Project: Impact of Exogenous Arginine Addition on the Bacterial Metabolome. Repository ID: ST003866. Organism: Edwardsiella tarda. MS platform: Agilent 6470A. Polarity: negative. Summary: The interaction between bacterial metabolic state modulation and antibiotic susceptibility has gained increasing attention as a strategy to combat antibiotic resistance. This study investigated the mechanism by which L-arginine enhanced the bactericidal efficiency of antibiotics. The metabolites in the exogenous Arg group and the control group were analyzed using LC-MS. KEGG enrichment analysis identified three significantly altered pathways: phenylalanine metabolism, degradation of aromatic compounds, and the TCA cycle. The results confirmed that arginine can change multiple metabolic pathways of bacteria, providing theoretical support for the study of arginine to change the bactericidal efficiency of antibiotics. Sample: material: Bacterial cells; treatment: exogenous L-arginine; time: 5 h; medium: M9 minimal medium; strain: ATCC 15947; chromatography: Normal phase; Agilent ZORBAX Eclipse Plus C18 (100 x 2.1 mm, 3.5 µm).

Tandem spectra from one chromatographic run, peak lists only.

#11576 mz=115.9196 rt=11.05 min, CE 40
m/z|rel_int
115.9197|1.00
99.9247|0.30
100.9251|0.01

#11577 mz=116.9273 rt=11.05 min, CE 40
m/z|rel_int
116.9278|1.00
99.9247|0.19
100.9248|0.04

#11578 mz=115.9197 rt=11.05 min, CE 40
m/z|rel_int
115.9198|1.00
99.9247|0.28
100.9248|0.01

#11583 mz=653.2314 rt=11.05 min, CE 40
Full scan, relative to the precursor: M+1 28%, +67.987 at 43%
m/z|rel_int
281.2483|1.00
449.2668|0.60
517.2533|0.28
112.9845|0.24
78.9578|0.13
167.0110|0.11
110.9842|0.07
349.2334|0.06
152.9947|0.06
174.9543|0.05
58.9740|0.05
73.0961|0.04

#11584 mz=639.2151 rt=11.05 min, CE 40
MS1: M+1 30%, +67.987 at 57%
m/z|rel_int
267.2326|1.00
435.2522|0.46
503.2392|0.23
112.9841|0.21
78.9578|0.16
167.0106|0.10
268.2333|0.09
616.4216|0.08
110.9839|0.08
259.2661|0.08
171.1150|0.08
230.8940|0.07
287.2335|0.07
206.2476|0.07
98.1007|0.07

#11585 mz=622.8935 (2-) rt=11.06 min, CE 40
m/z|rel_int
152.9948|1.00
449.2676|0.22
295.2650|0.18
129.0184|0.12
267.2334|0.11
492.3094|0.10
112.9843|0.09
217.6389|0.06
217.6784|0.05
268.2356|0.04
248.9603|0.03
96.9683|0.03
450.2721|0.03
468.5463|0.02
153.9985|0.02
224.8343|0.02
316.9475|0.02
1039.7645|0.02
150.9786|0.02

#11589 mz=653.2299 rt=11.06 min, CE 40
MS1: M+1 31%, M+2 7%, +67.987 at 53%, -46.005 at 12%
m/z|rel_int
281.2486|1.00
449.2675|0.55
517.2504|0.25
112.9845|0.15
78.9577|0.11
167.0105|0.11
110.9832|0.06
185.0223|0.05
402.2784|0.04
152.9955|0.04

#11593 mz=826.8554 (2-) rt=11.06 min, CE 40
m/z|rel_int
248.9601|1.00
316.9482|0.54
180.9717|0.48
384.9363|0.28
452.9238|0.25
588.8967|0.21
1554.5433|0.19
520.9078|0.18
694.5396|0.15
152.9944|0.15
233.1021|0.14
221.4260|0.11

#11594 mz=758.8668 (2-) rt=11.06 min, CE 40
m/z|rel_int
112.9843|1.00
248.9599|0.41
218.1910|0.37
316.9474|0.28
218.1641|0.24
180.9727|0.19
152.9947|0.15
520.9115|0.13
384.9356|0.13
588.9020|0.10
452.9220|0.09
267.2332|0.08
330.7377|0.07
225.6126|0.06
764.8051|0.06
130.9435|0.06
112.2850|0.06
528.7916|0.06
196.3775|0.06
115.9188|0.05

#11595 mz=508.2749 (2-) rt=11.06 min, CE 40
m/z|rel_int
218.1974|1.00
267.2327|0.71
227.2005|0.71
218.1707|0.63
152.9947|0.45
282.2531|0.37
78.9577|0.34
848.3103|0.20
281.2481|0.18
183.1348|0.18
283.2647|0.18
386.9618|0.18
162.7777|0.17
898.8289|0.17
224.0922|0.14
108.1412|0.13

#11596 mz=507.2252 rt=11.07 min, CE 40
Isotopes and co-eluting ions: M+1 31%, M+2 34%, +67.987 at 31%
m/z|rel_int
281.2484|1.00
507.2271|0.49
218.1816|0.38
78.9578|0.28
449.2707|0.24
224.8237|0.20
112.9847|0.18
218.1428|0.17
267.2339|0.16
110.9839|0.15
498.1446|0.15
152.9946|0.14
224.8460|0.12
294.1498|0.12
203.8953|0.10

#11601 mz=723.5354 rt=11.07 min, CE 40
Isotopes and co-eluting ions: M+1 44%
m/z|rel_int
115.9194|1.00
130.9430|0.52
100.9324|0.26
112.9846|0.25
110.9743|0.08
314.9384|0.07
467.4211|0.06
327.9447|0.06
308.9236|0.06
383.6703|0.06
78.9582|0.06
178.9621|0.05
148.8182|0.05
52.9235|0.05

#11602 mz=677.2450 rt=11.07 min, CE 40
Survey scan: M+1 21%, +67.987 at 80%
m/z|rel_int
473.2825|1.00
218.0248|0.48
541.2725|0.13
205.1597|0.13
78.9578|0.10
112.9845|0.08
457.2536|0.06
217.9994|0.06
474.2918|0.05
524.2118|0.05
471.7290|0.04
319.2536|0.04
51.0095|0.04

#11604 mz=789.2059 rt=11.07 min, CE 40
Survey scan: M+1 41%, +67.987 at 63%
m/z|rel_int
281.2487|1.00
219.0047|0.86
112.9843|0.66
517.2545|0.32
449.2703|0.24
167.0097|0.16
78.9580|0.15
248.9605|0.15
174.9561|0.12
318.1848|0.10
74.0069|0.09

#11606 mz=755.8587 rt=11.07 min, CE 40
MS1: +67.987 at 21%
m/z|rel_int
112.9844|1.00
174.9550|0.73
152.9948|0.50
280.6984|0.50
603.3035|0.48
317.8665|0.45
148.8083|0.40
59.9776|0.40
150.1029|0.39
74.0224|0.36

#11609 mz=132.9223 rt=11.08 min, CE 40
m/z|rel_int
115.9196|1.00
132.9222|0.11
116.9195|0.08
117.9173|0.06
100.9324|0.05

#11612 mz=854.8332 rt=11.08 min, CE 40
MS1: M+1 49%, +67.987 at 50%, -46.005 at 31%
m/z|rel_int
174.9554|1.00
378.9190|0.43
146.9602|0.32
310.9313|0.29
242.9444|0.18
112.9842|0.15
119.0132|0.12
694.4611|0.12
424.3834|0.11
192.8280|0.11
510.4337|0.10
382.7942|0.10
67.0259|0.09

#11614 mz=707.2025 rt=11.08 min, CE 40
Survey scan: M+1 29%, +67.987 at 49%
m/z|rel_int
267.2330|1.00
112.9847|0.42
503.2409|0.36
435.2536|0.28
339.3746|0.14
408.9983|0.14
78.9579|0.14
59.9735|0.12

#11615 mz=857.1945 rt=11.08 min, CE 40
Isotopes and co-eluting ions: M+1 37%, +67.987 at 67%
m/z|rel_int
112.9843|1.00
281.2479|0.95
517.2551|0.41
248.9601|0.27
174.9563|0.14
446.9330|0.13
523.6722|0.12
452.7188|0.12
300.3717|0.12
167.0120|0.11
335.2758|0.11
109.1270|0.10

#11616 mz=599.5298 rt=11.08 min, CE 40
m/z|rel_int
267.2332|1.00
152.9953|0.80
78.9578|0.66
227.2015|0.53
112.9846|0.46
473.2867|0.39
464.2799|0.38
102.9473|0.38
181.9071|0.31
130.9433|0.29
304.2207|0.27
272.9799|0.27
395.7617|0.26

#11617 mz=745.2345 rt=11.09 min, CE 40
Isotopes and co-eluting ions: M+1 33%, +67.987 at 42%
m/z|rel_int
473.2813|1.00
112.9845|0.31
541.2667|0.30
520.1227|0.12

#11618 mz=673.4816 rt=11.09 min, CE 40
m/z|rel_int
267.2331|1.00
112.9842|0.68
255.2332|0.42
61.9870|0.20
673.4820|0.19
248.9598|0.18
224.8199|0.13
316.9453|0.13
319.0385|0.12
78.9578|0.12
129.9748|0.10
274.7512|0.10

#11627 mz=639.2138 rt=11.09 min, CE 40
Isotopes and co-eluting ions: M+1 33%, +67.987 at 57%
m/z|rel_int
267.2326|1.00
435.2507|0.56
503.2411|0.25
112.9844|0.24
78.9580|0.21
361.3695|0.10
410.4881|0.09
167.0112|0.09
561.4510|0.08
459.7299|0.08
268.2357|0.08
94.9239|0.07
111.9577|0.07

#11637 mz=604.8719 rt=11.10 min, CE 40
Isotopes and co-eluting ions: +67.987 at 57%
m/z|rel_int
152.9946|1.00
112.9843|0.95
78.9580|0.79
267.2335|0.63
115.9198|0.37
248.9607|0.31
316.9477|0.27
560.2996|0.21
130.9428|0.21
116.9282|0.17
180.9727|0.16
423.1701|0.15
113.9253|0.13
371.8972|0.13
268.2360|0.12
293.8011|0.12
452.2971|0.12
101.9845|0.11

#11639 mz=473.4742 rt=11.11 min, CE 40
m/z|rel_int
205.1592|1.00
457.2510|0.54
458.2572|0.05
78.9578|0.04
267.1153|0.04
443.2337|0.04
206.1623|0.04
189.1276|0.03

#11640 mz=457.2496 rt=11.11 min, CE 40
m/z|rel_int
457.2505|1.00
189.1280|0.24
205.1592|0.13
224.8371|0.12
206.8956|0.10
250.1973|0.09
402.8451|0.08
103.8929|0.08

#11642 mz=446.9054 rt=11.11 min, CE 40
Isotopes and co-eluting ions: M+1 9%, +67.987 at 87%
m/z|rel_int
174.9553|1.00
146.9601|0.49
242.9434|0.45
217.8056|0.35
310.9290|0.06
118.9653|0.03
174.9093|0.03
152.1124|0.03
149.1189|0.03
203.9741|0.03

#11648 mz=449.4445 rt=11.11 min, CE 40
m/z|rel_int
281.2489|1.00
78.9579|0.13
167.0107|0.09
110.9841|0.08
152.9949|0.06
282.2519|0.06
185.0212|0.02

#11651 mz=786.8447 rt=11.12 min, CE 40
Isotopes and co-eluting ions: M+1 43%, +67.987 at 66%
m/z|rel_int
174.9553|1.00
146.9598|0.31
242.9422|0.30
378.9201|0.30
310.9315|0.23
224.8282|0.09
224.8510|0.09
353.8890|0.07
83.0874|0.06
112.9845|0.06

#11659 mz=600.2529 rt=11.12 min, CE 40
m/z|rel_int
267.2327|1.00
464.2746|0.51
78.9580|0.32
217.7667|0.23
279.2330|0.22
152.9947|0.21
115.9200|0.18
192.9294|0.15
75.1102|0.13
462.1841|0.12
428.6880|0.12
89.1178|0.12
114.0792|0.11
90.9320|0.11
